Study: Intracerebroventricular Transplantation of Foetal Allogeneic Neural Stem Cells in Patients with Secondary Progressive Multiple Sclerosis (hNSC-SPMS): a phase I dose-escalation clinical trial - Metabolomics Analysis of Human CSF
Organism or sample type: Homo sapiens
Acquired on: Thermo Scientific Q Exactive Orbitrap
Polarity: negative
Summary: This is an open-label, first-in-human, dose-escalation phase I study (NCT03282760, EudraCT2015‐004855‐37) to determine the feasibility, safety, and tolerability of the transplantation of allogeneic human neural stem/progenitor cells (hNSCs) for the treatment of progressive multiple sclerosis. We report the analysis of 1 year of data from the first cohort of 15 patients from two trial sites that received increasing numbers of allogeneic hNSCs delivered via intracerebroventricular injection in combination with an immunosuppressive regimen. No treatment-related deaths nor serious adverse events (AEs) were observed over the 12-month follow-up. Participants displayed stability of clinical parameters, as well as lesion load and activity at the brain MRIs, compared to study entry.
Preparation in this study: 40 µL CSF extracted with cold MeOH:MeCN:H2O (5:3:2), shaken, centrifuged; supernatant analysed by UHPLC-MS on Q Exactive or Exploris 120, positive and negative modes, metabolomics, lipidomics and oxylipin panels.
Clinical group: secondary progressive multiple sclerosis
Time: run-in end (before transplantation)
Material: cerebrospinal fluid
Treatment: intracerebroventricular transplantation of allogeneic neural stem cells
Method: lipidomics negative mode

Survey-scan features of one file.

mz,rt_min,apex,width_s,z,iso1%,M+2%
236.140,0.43,6.5e4,69,-,-,-
173.104,0.43,6.5e4,12,-,-,-
248.141,0.43,6.3e4,112,-,-,-
529.038,0.43,5.7e4,11,-,-,-
255.108,0.43,5.6e4,9,-,-,-
205.109,0.43,5.2e4,48,-,-,-
463.012,0.43,4.9e4,13,-,-,-
635.003,0.43,4.4e4,3,-,-,-
191.082,0.43,4.2e4,57,-,-,-
611.041,0.43,3.4e4,4,-,-,-
405.024,0.43,3.2e4,4,-,-,-
215.093,0.43,2.9e4,47,-,-,-
152.082,0.43,2.7e4,42,-,-,-
254.001,0.44,9.3e4,6,-,-,-
166.098,0.44,4.6e4,49,-,-,-
151.050,0.44,4.2e4,54,-,-,-
148.051,0.44,3.4e4,46,-,-,-
258.984,0.44,2.9e4,7,-,-,-
192.077,0.44,2.8e4,43,-,-,-
263.095,0.44,2.8e4,10,-,-,-
219.113,0.44,2.8e4,59,-,-,-
275.152,0.44,2.6e4,51,-,-,-
219.125,0.44,2.5e4,48,-,-,-
273.136,0.44,2.3e4,35,-,-,-
278.151,0.44,2.0e4,34,-,-,-
255.998,0.44,5.4e4,6,-,-,-
302.917,0.44,2.1e4,7,-,-,-
323.021,0.44,1.8e4,8,-,-,-
223.108,0.46,2.6e4,45,-,-,-
221.104,0.46,1.8e4,33,-,-,-
176.980,0.47,4.8e4,9,-,-,-
381.010,0.48,6.0e4,16,-,-,-
285.026,0.48,4.3e4,22,-,-,-
132.056,0.48,3.7e4,46,-,-,-
192.958,0.48,3.3e4,7,-,-,-
232.109,0.48,2.8e4,46,-,-,-
233.104,0.48,2.1e4,29,-,-,-
183.077,0.48,2.0e4,45,-,-,-
398.982,0.48,1.8e4,12,-,-,-
166.061,0.48,1.6e4,49,-,-,-
207.125,0.48,1.6e4,34,-,-,-
244.120,0.48,1.5e4,38,-,-,-
126.055,0.48,1.5e4,55,-,-,-
202.098,0.49,5.0e4,57,-,-,-
225.124,0.49,3.4e4,119,-,-,-
366.034,0.49,3.4e4,17,-,-,-
197.093,0.49,3.3e4,93,-,-,-
171.067,0.49,2.9e4,39,-,-,-
247.120,0.49,2.5e4,44,-,-,-
178.977,0.49,2.3e4,7,-,-,-
543.120,0.49,2.1e4,11,-,-,-
185.082,0.49,1.7e4,50,-,-,-
210.124,0.49,3.7e4,83,-,-,-
200.082,0.50,1.8e4,57,-,-,-
169.061,0.50,1.5e4,52,-,-,-
191.093,0.51,3.5e4,50,-,-,-
218.093,0.51,2.1e4,40,-,-,-
242.221,0.51,1.4e4,36,-,-,-
230.130,0.51,1.1e4,4,-,-,-
262.102,0.51,2.3e4,10,-,-,-
301.167,0.51,1.7e4,37,-,-,-
224.104,0.51,1.4e4,32,-,-,-
693.044,0.51,1.4e4,4,-,-,-
190.098,0.52,8.0e4,62,-,-,-
317.977,0.52,2.6e4,24,-,-,-
299.006,0.53,8.6e4,30,-,-,-
176.082,0.53,7.6e4,60,-,-,-
150.988,0.53,7.0e4,7,-,-,-
204.114,0.53,5.3e4,67,-,-,-
188.082,0.53,5.2e4,47,-,-,-
234.125,0.53,4.7e4,61,-,-,-
262.156,0.53,3.6e4,44,-,-,-
152.967,0.53,2.5e4,8,-,-,-
252.135,0.53,2.4e4,44,-,-,-
133.040,0.53,2.1e4,47,-,-,-
238.120,0.53,1.9e4,39,-,-,-
316.979,0.53,1.7e4,33,-,-,-
433.019,0.53,1.7e4,21,-,-,-
351.016,0.53,1.4e4,20,-,-,-
254.151,0.53,1.4e4,37,-,-,-
265.167,0.53,1.2e4,35,-,-,-
225.062,0.53,9.7e4,9,-,-,-
284.030,0.53,4.8e4,23,-,-,-
243.036,0.53,2.1e4,7,-,-,-
253.156,0.53,1.9e4,39,-,-,-
321.120,0.53,1.8e4,6,-,-,-
251.140,0.53,1.7e4,39,-,-,-
310.931,0.53,1.6e4,5,-,-,-
168.036,0.53,1.4e4,6,-,-,-
308.931,0.53,1.4e4,2,-,-,-
326.926,0.53,1.2e4,5,-,-,-
247.031,0.55,2.6e4,7,-,-,-
161.082,0.55,1.3e4,26,-,-,-
279.172,0.55,1.1e4,13,-,-,-
140.071,0.55,7.2e4,46,-,-,-
209.067,0.55,4.0e4,11,-,-,-
305.031,0.55,4.0e4,5,-,-,-
174.066,0.55,3.5e4,52,-,-,-
249.136,0.55,2.5e4,61,-,-,-
242.038,0.55,2.4e4,7,-,-,-
